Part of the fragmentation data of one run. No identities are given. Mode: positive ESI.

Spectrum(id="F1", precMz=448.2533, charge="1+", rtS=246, mass=[392.0860,431.2353,430.3352,318.1683,169.0663,413.2929,429.3853,115.1377,157.0463,123.0703,99.0040,97.0539,109.0556,371.2030,113.0373,187.1795,412.4608,204.1876,111.1221,141.0001,385.2562,403.2283], intensity=[100,63,25,20,19,17,14,11,10,9,8,8,7,7,7,6,6,6,6,5,5,5])

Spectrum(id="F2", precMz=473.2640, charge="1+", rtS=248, mass=[455.3291,456.3187,413.3992,343.3337,385.2914,437.3164,438.2581,454.4927,415.2624,427.3258,375.2605,255.1249,429.3693,409.3095,267.2201,353.1570,283.2134,269.1538,195.0759,253.2628,401.0081,399.2369], intensity=[100,59,19,19,16,15,13,13,12,11,10,10,10,9,9,9,8,7,7,7,7,7])

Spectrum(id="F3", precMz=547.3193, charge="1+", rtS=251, mass=[529.4296,530.4053,417.2596,512.3882,487.3055,418.3926,459.4227,528.4062,449.2548,503.4876,511.5030,489.3713,343.2444,471.4548,374.4156,331.3266,347.4000,359.2538,389.3382,488.5522,122.9800,433.3503], intensity=[100,65,48,23,16,14,13,11,11,10,9,8,8,7,6,6,6,5,5,5,5,5])

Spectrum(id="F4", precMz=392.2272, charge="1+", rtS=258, mass=[375.2441,374.2617,357.2545,113.0291,99.0688,157.0895,97.0600,373.2431,329.2115,341.2206,333.2102,127.0716,115.1114,334.1100,356.2983,111.1120,280.1714,332.3066,101.0565,149.0517,125.1334,279.1672], intensity=[100,69,39,30,27,25,18,16,16,13,13,13,12,10,9,9,9,9,8,8,8,8])

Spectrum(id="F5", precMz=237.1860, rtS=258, mass=[237.1859,161.8281,210.1056,116.9110,233.9802,190.2043,134.0939,91.0015], intensity=[100,4,4,3,3,3,3,3])

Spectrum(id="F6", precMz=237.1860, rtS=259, mass=[87.1146,219.1943,177.2000], intensity=[100,20,6])

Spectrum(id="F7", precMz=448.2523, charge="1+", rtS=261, mass=[392.1316,431.2794,430.4606,318.2593,391.1485,413.2090,429.3749,169.0946,123.1477,99.0733,109.0914,113.0505,157.1068,115.1125,141.0468,204.1424,371.3001,187.0721,381.2307,403.3412,388.3438,385.2844], intensity=[100,54,35,21,20,19,16,15,9,9,9,9,9,9,9,8,8,8,6,6,6,5])

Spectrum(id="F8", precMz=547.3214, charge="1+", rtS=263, mass=[529.4238,530.3051,417.2436,512.3109,528.7062,489.2566,503.4110,449.1093,487.4422,501.3415,377.1877,459.2982,447.2926,433.3073,473.3496,465.4180,321.2878,387.1822,313.1062,538.1337,515.3173,229.1871], intensity=[100,62,44,25,25,20,19,17,16,11,11,10,10,9,8,8,8,8,8,7,7,7])

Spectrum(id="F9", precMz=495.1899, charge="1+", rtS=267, mass=[439.1180,369.2098], intensity=[100,14])

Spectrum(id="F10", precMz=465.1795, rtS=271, mass=[433.1765,387.2086,409.1396,408.1880,447.3086,331.1580,377.1590,407.1953], intensity=[100,65,32,11,9,4,4,3])

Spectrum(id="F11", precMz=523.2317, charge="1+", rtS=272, mass=[505.3737,465.1601,504.6766,463.2615,393.2825,323.2009,365.1561,279.1255,435.3748,477.2929,449.3628,265.1456,351.1677,447.3423,251.1952,506.4136,487.3279,461.3765,307.1453,293.1797,335.3104,425.2755], intensity=[100,82,49,40,22,18,17,16,15,15,14,14,13,13,12,12,12,11,11,11,11,10])

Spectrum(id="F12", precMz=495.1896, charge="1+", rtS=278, mass=[439.1157,369.1918], intensity=[100,14])

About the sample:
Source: Homo sapiens
Mass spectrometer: LTQ Velos ETD
Material: blood plasma
Method: LC-MS/MS lipidomics positive mode
Clinical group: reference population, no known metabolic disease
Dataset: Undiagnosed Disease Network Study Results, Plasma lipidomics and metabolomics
